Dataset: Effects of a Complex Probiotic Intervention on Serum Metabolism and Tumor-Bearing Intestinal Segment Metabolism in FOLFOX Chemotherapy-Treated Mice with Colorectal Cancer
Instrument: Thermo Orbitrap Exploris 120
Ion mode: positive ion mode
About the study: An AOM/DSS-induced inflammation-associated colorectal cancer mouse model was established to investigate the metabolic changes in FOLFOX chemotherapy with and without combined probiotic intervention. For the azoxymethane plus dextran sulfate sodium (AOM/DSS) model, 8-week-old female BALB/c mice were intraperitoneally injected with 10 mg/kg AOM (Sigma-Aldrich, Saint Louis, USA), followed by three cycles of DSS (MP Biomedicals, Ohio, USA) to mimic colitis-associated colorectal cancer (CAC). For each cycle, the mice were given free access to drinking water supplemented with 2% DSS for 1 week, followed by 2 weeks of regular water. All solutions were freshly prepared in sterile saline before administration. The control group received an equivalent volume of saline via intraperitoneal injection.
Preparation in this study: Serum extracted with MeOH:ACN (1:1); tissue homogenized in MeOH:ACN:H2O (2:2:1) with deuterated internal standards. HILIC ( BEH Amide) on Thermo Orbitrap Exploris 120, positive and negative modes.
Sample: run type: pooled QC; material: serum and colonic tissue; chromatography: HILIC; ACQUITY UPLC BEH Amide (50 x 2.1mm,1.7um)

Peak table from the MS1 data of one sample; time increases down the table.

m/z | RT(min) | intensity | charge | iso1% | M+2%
104.071 | 2.53 | 2.0e5 | - | - | -
130.050 | 2.53 | 2.0e5 | - | - | -
193.097 | 2.53 | 1.8e5 | - | - | -
205.061 | 2.53 | 1.6e5 | - | - | -
192.089 | 2.53 | 1.3e5 | - | - | -
285.098 | 2.53 | 1.3e5 | - | - | -
216.123 | 2.53 | 1.1e5 | - | - | -
148.039 | 2.53 | 9.9e4 | - | - | -
580.356 | 2.53 | 8.7e4 | - | - | -
232.118 | 2.53 | 8.3e4 | - | - | -
268.129 | 2.53 | 8.1e4 | - | - | -
141.139 | 2.53 | 8.1e4 | - | - | -
105.066 | 2.53 | 8.1e4 | - | - | -
315.109 | 2.53 | 8.1e4 | - | - | -
203.093 | 2.53 | 8.0e4 | - | - | -
184.108 | 2.53 | 7.9e4 | - | - | -
207.076 | 2.53 | 7.9e4 | - | - | -
146.980 | 2.53 | 7.3e4 | - | - | -
198.112 | 2.53 | 7.3e4 | - | - | -
234.087 | 2.53 | 6.7e4 | - | - | -
211.108 | 2.53 | 6.7e4 | - | - | -
169.097 | 2.53 | 6.4e4 | - | - | -
206.093 | 2.53 | 6.3e4 | - | - | -
141.102 | 2.53 | 6.1e4 | - | - | -
168.077 | 2.53 | 6.1e4 | - | - | -
124.051 | 2.53 | 6.1e4 | - | - | -
183.113 | 2.53 | 5.9e4 | - | - | -
212.103 | 2.53 | 5.8e4 | - | - | -
583.325 | 2.54 | 1.1e6 | - | - | -
74.071 | 2.54 | 1.1e6 | - | - | -
127.098 | 2.54 | 7.4e5 | - | - | -
89.035 | 2.54 | 7.1e5 | - | - | -
217.097 | 2.54 | 6.4e5 | 1 | 11 | -
238.165 | 2.54 | 5.4e5 | - | - | -
360.184 | 2.54 | 3.8e5 | - | - | -
256.097 | 2.54 | 3.5e5 | 1 | 25 | -
98.071 | 2.54 | 3.1e5 | - | - | -
89.071 | 2.54 | 2.8e5 | - | - | -
166.107 | 2.54 | 2.2e5 | - | - | -
136.062 | 2.54 | 2.1e5 | - | - | -
314.181 | 2.54 | 2.0e5 | - | - | -
246.134 | 2.54 | 1.8e5 | - | - | -
180.978 | 2.54 | 1.3e5 | - | - | -
282.145 | 2.54 | 1.2e5 | - | - | -
297.154 | 2.54 | 1.1e5 | - | - | -
198.124 | 2.54 | 8.0e4 | - | - | -
174.079 | 2.54 | 7.6e4 | - | - | -
141.077 | 2.54 | 6.4e4 | - | - | -
182.081 | 2.54 | 6.0e4 | - | - | -
218.092 | 2.55 | 2.9e5 | - | - | -
102.091 | 2.55 | 2.4e5 | - | - | -
112.062 | 2.55 | 2.2e5 | - | - | -
129.102 | 2.55 | 2.1e5 | - | - | -
231.091 | 2.55 | 1.2e5 | - | - | -
786.384 | 2.55 | 8.5e4 | - | - | -
103.087 | 2.55 | 7.9e4 | - | - | -
106.086 | 2.55 | 7.8e4 | - | - | -
144.081 | 2.55 | 7.0e4 | - | - | -
188.176 | 2.55 | 6.9e4 | - | - | -
175.985 | 2.55 | 5.9e4 | - | - | -
158.118 | 2.57 | 2.7e6 | 1 | 8 | -
597.303 | 2.57 | 2.7e6 | 1 | 30 | -
191.081 | 2.57 | 1.3e6 | 1 | 11 | -
175.119 | 2.57 | 1.2e6 | - | - | -
192.102 | 2.57 | 1.0e6 | - | - | -
619.286 | 2.57 | 1.0e6 | 1 | 28 | -
194.139 | 2.57 | 6.0e5 | - | - | -
614.330 | 2.57 | 5.2e5 | - | - | -
260.053 | 2.57 | 3.3e5 | - | - | -
107.049 | 2.57 | 3.3e5 | - | - | -
322.055 | 2.57 | 3.2e5 | - | - | -
337.274 | 2.57 | 3.2e5 | - | - | -
375.098 | 2.57 | 2.7e5 | - | - | -
358.207 | 2.57 | 2.4e5 | - | - | -
176.071 | 2.57 | 2.0e5 | - | - | -
359.125 | 2.57 | 1.9e5 | - | - | -
233.063 | 2.57 | 1.4e5 | - | - | -
302.064 | 2.57 | 1.4e5 | - | - | -
229.038 | 2.57 | 1.3e5 | - | - | -
156.077 | 2.57 | 1.3e5 | - | - | -
446.136 | 2.57 | 1.3e5 | - | - | -
307.044 | 2.57 | 1.2e5 | - | - | -
306.081 | 2.57 | 1.1e5 | - | - | -
337.142 | 2.57 | 1.1e5 | - | - | -
200.128 | 2.57 | 1.1e5 | - | - | -
402.098 | 2.57 | 1.1e5 | - | - | -
144.138 | 2.57 | 9.1e4 | - | - | -
304.061 | 2.57 | 8.0e4 | - | - | -
430.161 | 2.57 | 7.7e4 | - | - | -
288.087 | 2.57 | 6.6e4 | - | - | -
162.055 | 2.57 | 6.4e4 | - | - | -
386.124 | 2.57 | 6.2e4 | - | - | -
345.087 | 2.58 | 2.0e6 | 1 | 24 | -
103.054 | 2.58 | 6.1e5 | - | - | -
277.089 | 2.58 | 6.0e5 | - | - | -
369.112 | 2.58 | 5.8e5 | - | - | -
264.054 | 2.58 | 4.9e5 | - | - | -
149.060 | 2.58 | 4.4e5 | - | - | -
210.050 | 2.58 | 4.2e5 | - | - | -
131.049 | 2.58 | 3.4e5 | - | - | -
245.060 | 2.58 | 2.8e5 | - | - | -
391.094 | 2.58 | 2.5e5 | - | - | -
248.077 | 2.58 | 2.0e5 | - | - | -
173.081 | 2.58 | 1.9e5 | - | - | -
282.027 | 2.58 | 1.6e5 | - | - | -
286.036 | 2.58 | 1.6e5 | - | - | -
534.191 | 2.58 | 1.6e5 | - | - | -
85.027 | 2.58 | 1.3e5 | - | - | -
167.083 | 2.58 | 1.3e5 | - | - | -
226.024 | 2.58 | 1.3e5 | - | - | -
256.118 | 2.58 | 1.2e5 | - | - | -
289.011 | 2.58 | 1.2e5 | - | - | -
213.064 | 2.58 | 1.1e5 | - | - | -
118.065 | 2.58 | 8.6e4 | - | - | -
91.054 | 2.58 | 8.4e4 | - | - | -
203.052 | 2.58 | 7.4e4 | - | - | -
519.216 | 2.58 | 6.2e4 | - | - | -
104.102 | 2.59 | 1.3e6 | - | - | -
261.217 | 2.59 | 4.5e5 | - | - | -
148.114 | 2.59 | 3.0e5 | - | - | -
402.233 | 2.59 | 2.3e5 | - | - | -
171.113 | 2.59 | 1.8e5 | - | - | -
549.175 | 2.59 | 1.1e5 | - | - | -
358.168 | 2.59 | 7.8e4 | - | - | -
243.183 | 2.60 | 2.6e6 | - | - | -
270.202 | 2.60 | 2.3e6 | 1 | 9 | -
245.180 | 2.60 | 8.7e5 | - | - | -
333.171 | 2.60 | 7.0e4 | - | - | -
207.206 | 2.61 | 5.8e5 | - | - | -
146.060 | 2.61 | 4.8e5 | - | - | -
170.060 | 2.61 | 4.3e5 | - | - | -
335.128 | 2.61 | 3.1e5 | 1 | 17 | -
249.061 | 2.61 | 2.4e5 | - | - | -
408.123 | 2.61 | 1.3e5 | - | - | -
255.119 | 2.61 | 9.7e4 | - | - | -
319.153 | 2.61 | 9.4e4 | - | - | -
232.103 | 2.61 | 9.3e4 | - | - | -
358.036 | 2.61 | 8.9e4 | - | - | -
265.035 | 2.61 | 8.0e4 | - | - | -
357.109 | 2.61 | 6.0e4 | - | - | -
536.165 | 2.61 | 5.9e4 | - | - | -
140.068 | 2.62 | 8.8e5 | - | - | -
136.124 | 2.62 | 7.3e5 | - | - | -
198.974 | 2.62 | 5.9e5 | - | - | -
155.010 | 2.62 | 5.5e5 | - | - | -
235.201 | 2.62 | 4.4e5 | - | - | -
132.106 | 2.62 | 3.5e5 | - | - | -
342.170 | 2.62 | 2.7e5 | - | - | -
345.188 | 2.62 | 2.1e5 | - | - | -
248.043 | 2.62 | 2.0e5 | - | - | -
214.948 | 2.62 | 1.8e5 | - | - | -
390.933 | 2.62 | 1.6e5 | - | - | -
100.076 | 2.62 | 1.5e5 | - | - | -
374.138 | 2.62 | 1.5e5 | - | - | -
133.108 | 2.62 | 1.0e5 | - | - | -
303.065 | 2.62 | 9.9e4 | - | - | -
229.086 | 2.62 | 8.9e4 | - | - | -
365.078 | 2.62 | 8.3e4 | - | - | -
230.922 | 2.62 | 7.3e4 | - | - | -
242.100 | 2.63 | 3.4e5 | - | - | -
167.048 | 2.63 | 3.0e5 | - | - | -
331.203 | 2.63 | 9.3e4 | - | - | -
233.089 | 2.63 | 8.7e4 | - | - | -
134.114 | 2.63 | 6.3e4 | - | - | -
258.074 | 2.63 | 6.1e4 | - | - | -
220.118 | 2.64 | 2.6e6 | 1 | 9 | -
247.201 | 2.64 | 2.2e6 | 1 | 11 | -
230.242 | 2.64 | 1.5e6 | 1 | 11 | -
222.183 | 2.64 | 4.2e5 | - | - | -
202.107 | 2.64 | 2.5e5 | - | - | -
132.110 | 2.64 | 2.2e5 | - | - | -
132.095 | 2.64 | 2.0e5 | - | - | -
184.097 | 2.64 | 1.9e5 | - | - | -
476.277 | 2.64 | 9.6e4 | - | - | -
1056.296 | 2.64 | 8.3e4 | - | - | -
244.221 | 2.65 | 1.1e6 | 1 | 15 | -
261.180 | 2.65 | 1.1e6 | - | - | -
266.203 | 2.65 | 9.4e5 | - | - | -
216.054 | 2.65 | 6.7e5 | - | - | -
283.162 | 2.65 | 5.3e5 | - | - | -
209.092 | 2.65 | 3.8e5 | - | - | -
104.116 | 2.65 | 3.3e5 | - | - | -
200.076 | 2.65 | 1.9e5 | - | - | -
282.178 | 2.65 | 1.7e5 | - | - | -
236.162 | 2.65 | 1.4e5 | - | - | -
182.058 | 2.65 | 1.1e5 | - | - | -
192.065 | 2.65 | 1.1e5 | - | - | -
234.027 | 2.65 | 6.9e4 | - | - | -
338.149 | 2.67 | 4.1e5 | 1 | 15 | -
619.287 | 2.67 | 2.7e5 | - | - | -
149.125 | 2.67 | 1.5e5 | - | - | -
202.155 | 2.67 | 1.3e5 | - | - | -
165.098 | 2.67 | 1.2e5 | - | - | -
205.086 | 2.67 | 1.1e5 | - | - | -
234.127 | 2.67 | 1.0e5 | - | - | -
191.150 | 2.67 | 6.7e4 | - | - | -
457.233 | 2.67 | 6.2e4 | - | - | -
247.176 | 2.68 | 3.7e5 | - | - | -
292.198 | 2.68 | 2.7e5 | - | - | -
459.250 | 2.68 | 1.5e5 | 1 | 29 | -
180.978 | 2.68 | 1.4e5 | - | - | -
435.250 | 2.68 | 1.3e5 | - | - | -
337.187 | 2.68 | 8.4e4 | - | - | -
307.122 | 2.68 | 7.4e4 | - | - | -
104.103 | 2.69 | 7.6e5 | - | - | -
244.177 | 2.69 | 2.6e5 | - | - | -
417.240 | 2.69 | 2.1e5 | 1 | 25 | -
452.277 | 2.69 | 9.5e4 | - | - | -
147.117 | 2.69 | 7.6e4 | - | - | -
206.150 | 2.69 | 7.4e4 | - | - | -
273.134 | 2.69 | 6.1e4 | - | - | -
202.118 | 2.70 | 1.0e6 | 1 | 8 | -
176.139 | 2.70 | 6.2e5 | - | - | -
183.062 | 2.70 | 3.2e5 | - | - | -
194.138 | 2.70 | 2.0e5 | - | - | -
213.063 | 2.70 | 1.7e5 | - | - | -
229.037 | 2.70 | 1.2e5 | - | - | -
182.075 | 2.70 | 1.1e5 | - | - | -
178.086 | 2.71 | 1.3e6 | - | - | -
230.070 | 2.71 | 4.6e5 | 1 | 10 | -
342.170 | 2.71 | 3.7e5 | - | - | -
223.084 | 2.71 | 2.6e5 | - | - | -
214.092 | 2.71 | 2.0e5 | - | - | -
301.143 | 2.71 | 1.9e5 | - | - | -
176.066 | 2.71 | 1.5e5 | - | - | -
252.052 | 2.71 | 1.5e5 | - | - | -
158.081 | 2.71 | 1.4e5 | - | - | -
116.107 | 2.71 | 1.4e5 | - | - | -
252.102 | 2.71 | 1.3e5 | - | - | -
288.180 | 2.71 | 1.3e5 | - | - | -
271.096 | 2.71 | 1.2e5 | - | - | -
221.018 | 2.71 | 1.1e5 | - | - | -
205.044 | 2.71 | 9.1e4 | - | - | -
159.113 | 2.71 | 8.8e4 | - | - | -
205.061 | 2.71 | 8.3e4 | - | - | -
481.207 | 2.71 | 7.7e4 | - | - | -
236.074 | 2.71 | 7.7e4 | - | - | -
104.992 | 2.71 | 7.7e4 | - | - | -
566.345 | 2.71 | 7.4e4 | - | - | -
130.086 | 2.72 | 2.1e6 | 1 | 6 | 23
260.074 | 2.72 | 4.0e5 | - | - | -
223.107 | 2.72 | 2.5e5 | - | - | -
276.048 | 2.72 | 1.9e5 | - | - | -
260.053 | 2.72 | 1.7e5 | - | - | -
199.101 | 2.72 | 1.5e5 | - | - | -
193.097 | 2.72 | 1.4e5 | - | - | -
169.076 | 2.72 | 1.3e5 | - | - | -
152.079 | 2.72 | 1.2e5 | - | - | -
172.097 | 2.72 | 1.2e5 | - | - | -
87.093 | 2.72 | 9.6e4 | - | - | -
337.142 | 2.72 | 8.6e4 | - | - | -
99.055 | 2.72 | 8.3e4 | - | - | -
80.049 | 2.72 | 8.2e4 | - | - | -
131.081 | 2.72 | 7.4e4 | - | - | -
250.038 | 2.72 | 6.2e4 | - | - | -
140.002 | 2.74 | 2.4e6 | 1 | 4 | -
181.028 | 2.74 | 1.0e6 | 1 | 8 | -
165.051 | 2.74 | 8.3e5 | 1 | 11 | -
152.071 | 2.74 | 7.3e5 | - | - | -
158.012 | 2.74 | 6.8e5 | - | - | -
411.049 | 2.74 | 4.6e5 | - | - | -
98.975 | 2.74 | 4.1e5 | - | - | -
394.114 | 2.74 | 4.0e5 | - | - | -
142.035 | 2.74 | 3.2e5 | 1 | 13 | -
113.071 | 2.74 | 3.2e5 | - | - | -
199.001 | 2.74 | 3.2e5 | - | - | -
124.024 | 2.74 | 2.2e5 | - | - | -
268.129 | 2.74 | 1.9e5 | - | - | -
158.129 | 2.74 | 1.7e5 | - | - | -
186.112 | 2.74 | 1.6e5 | - | - | -
243.984 | 2.74 | 1.5e5 | - | - | -
323.000 | 2.74 | 1.3e5 | - | - | -
85.076 | 2.74 | 1.0e5 | - | - | -
353.088 | 2.74 | 9.7e4 | - | - | -
610.054 | 2.74 | 9.1e4 | - | - | -
228.010 | 2.74 | 9.0e4 | - | - | -
150.112 | 2.75 | 1.3e6 | - | - | -
74.096 | 2.75 | 7.3e5 | - | - | -
177.134 | 2.75 | 4.7e5 | - | - | -
108.056 | 2.75 | 3.9e5 | - | - | -
427.023 | 2.75 | 3.6e5 | - | - | -
533.151 | 2.75 | 2.8e5 | - | - | -
199.999 | 2.75 | 1.9e5 | - | - | -
116.986 | 2.75 | 1.2e5 | - | - | -
200.997 | 2.75 | 1.2e5 | - | - | -
97.040 | 2.75 | 1.1e5 | - | - | -
225.207 | 2.75 | 8.8e4 | - | - | -
170.129 | 2.75 | 8.7e4 | - | - | -
157.975 | 2.75 | 8.5e4 | - | - | -
607.077 | 2.75 | 7.5e4 | - | - | -
111.055 | 2.76 | 1.9e6 | 1 | 6 | -
276.180 | 2.76 | 1.8e6 | - | - | -
253.116 | 2.76 | 1.2e6 | - | - | -
72.081 | 2.76 | 8.3e5 | - | - | -
117.048 | 2.76 | 7.4e5 | - | - | -
191.105 | 2.76 | 7.1e5 | - | - | -
269.090 | 2.76 | 4.6e5 | - | - | -
83.060 | 2.76 | 4.5e5 | - | - | -
231.134 | 2.76 | 4.4e5 | - | - | -
86.060 | 2.76 | 2.8e5 | - | - | -
174.079 | 2.76 | 2.6e5 | - | - | -
97.076 | 2.76 | 2.2e5 | - | - | -
98.071 | 2.76 | 2.2e5 | - | - | -
517.174 | 2.76 | 2.1e5 | - | - | -
349.073 | 2.76 | 2.1e5 | - | - | -
176.071 | 2.76 | 2.1e5 | - | - | -
146.081 | 2.76 | 2.0e5 | - | - | -
365.047 | 2.76 | 2.0e5 | - | - | -
172.063 | 2.76 | 1.4e5 | - | - | -
332.134 | 2.76 | 1.3e5 | - | - | -
261.144 | 2.76 | 1.3e5 | - | - | -
128.082 | 2.76 | 1.2e5 | - | - | -
192.113 | 2.76 | 1.0e5 | - | - | -
87.055 | 2.76 | 8.9e4 | - | - | -
144.113 | 2.76 | 8.6e4 | - | - | -
350.112 | 2.76 | 6.8e4 | - | - | -
187.048 | 2.76 | 6.1e4 | - | - | -
230.139 | 2.77 | 3.0e6 | 1 | 12 | -
220.108 | 2.77 | 2.2e6 | 1 | 11 | -
196.023 | 2.77 | 1.8e6 | - | - | -
191.081 | 2.77 | 1.4e6 | 1 | 12 | -
233.063 | 2.77 | 1.3e6 | 1 | 8 | -
89.071 | 2.77 | 6.2e5 | - | - | -
203.081 | 2.77 | 6.1e5 | 1 | 11 | -
161.071 | 2.77 | 6.0e5 | - | - | -
70.065 | 2.77 | 5.8e5 | - | - | -
221.042 | 2.77 | 4.7e5 | - | - | -
237.098 | 2.77 | 3.1e5 | - | - | -
302.160 | 2.77 | 2.8e5 | - | - | -
165.066 | 2.77 | 2.7e5 | - | - | -
112.062 | 2.77 | 2.2e5 | - | - | -
112.087 | 2.77 | 2.1e5 | - | - | -
150.078 | 2.77 | 1.8e5 | - | - | -
249.037 | 2.77 | 1.7e5 | - | - | -
262.069 | 2.77 | 1.6e5 | - | - | -
145.076 | 2.77 | 1.5e5 | - | - | -
379.064 | 2.77 | 1.5e5 | - | - | -
304.061 | 2.77 | 1.4e5 | - | - | -
174.055 | 2.77 | 1.4e5 | - | - | -
198.021 | 2.77 | 1.2e5 | - | - | -
158.972 | 2.77 | 1.2e5 | - | - | -
162.055 | 2.77 | 1.1e5 | - | - | -
183.088 | 2.77 | 9.4e4 | - | - | -
287.092 | 2.77 | 9.2e4 | - | - | -
189.135 | 2.77 | 9.0e4 | - | - | -
261.040 | 2.77 | 8.3e4 | - | - | -
548.161 | 2.77 | 7.9e4 | - | - | -
206.093 | 2.77 | 7.3e4 | - | - | -
261.077 | 2.77 | 6.8e4 | - | - | -
473.135 | 2.77 | 6.6e4 | - | - | -
155.118 | 2.77 | 6.2e4 | - | - | -
424.048 | 2.77 | 6.1e4 | - | - | -
202.180 | 2.77 | 6.0e4 | - | - | -
180.049 | 2.78 | 2.2e6 | 1 | 5 | -
239.100 | 2.78 | 1.2e6 | 1 | 9 | -
430.316 | 2.78 | 1.1e6 | - | - | -
246.095 | 2.78 | 7.7e5 | - | - | -
224.113 | 2.78 | 7.1e5 | - | - | -
267.095 | 2.78 | 7.0e5 | - | - | -
122.081 | 2.78 | 5.2e5 | - | - | -
255.074 | 2.78 | 4.3e5 | - | - | -
402.057 | 2.78 | 4.2e5 | - | - | -
283.069 | 2.78 | 3.0e5 | - | - | -
386.124 | 2.78 | 2.1e5 | - | - | -
302.064 | 2.78 | 1.8e5 | - | - | -
114.055 | 2.78 | 1.7e5 | - | - | -
245.066 | 2.78 | 1.6e5 | - | - | -
264.095 | 2.78 | 1.3e5 | - | - | -
197.104 | 2.78 | 1.3e5 | - | - | -
315.087 | 2.78 | 9.8e4 | - | - | -
559.116 | 2.78 | 9.8e4 | - | - | -
347.150 | 2.78 | 8.4e4 | - | - | -
252.157 | 2.78 | 7.7e4 | - | - | -
100.112 | 2.78 | 7.5e4 | - | - | -
185.071 | 2.78 | 7.5e4 | - | - | -
284.029 | 2.78 | 7.0e4 | - | - | -
344.113 | 2.78 | 6.9e4 | - | - | -
528.198 | 2.78 | 6.7e4 | - | - | -
331.062 | 2.78 | 6.5e4 | - | - | -
133.079 | 2.78 | 6.4e4 | - | - | -
141.139 | 2.78 | 6.3e4 | - | - | -
158.067 | 2.79 | 2.6e6 | - | - | -
582.120 | 2.79 | 2.2e6 | 1 | 18 | -
279.039 | 2.79 | 1.4e6 | 1 | 14 | -
566.143 | 2.79 | 9.9e5 | 1 | 28 | -
140.068 | 2.79 | 9.0e5 | - | - | -
323.040 | 2.79 | 7.9e5 | - | - | -
263.061 | 2.79 | 7.3e5 | - | - | -
220.557 | 2.79 | 7.0e5 | - | - | -
278.574 | 2.79 | 6.2e5 | - | - | -
492.089 | 2.79 | 4.4e5 | - | - | -
116.047 | 2.79 | 4.2e5 | - | - | -
266.036 | 2.79 | 4.0e5 | - | - | -
419.080 | 2.79 | 3.9e5 | - | - | -
244.079 | 2.79 | 3.4e5 | - | - | -
459.102 | 2.79 | 3.2e5 | - | - | -
265.592 | 2.79 | 2.7e5 | - | - | -
446.099 | 2.79 | 2.6e5 | - | - | -
151.039 | 2.79 | 2.2e5 | - | - | -
115.061 | 2.79 | 2.1e5 | - | - | -
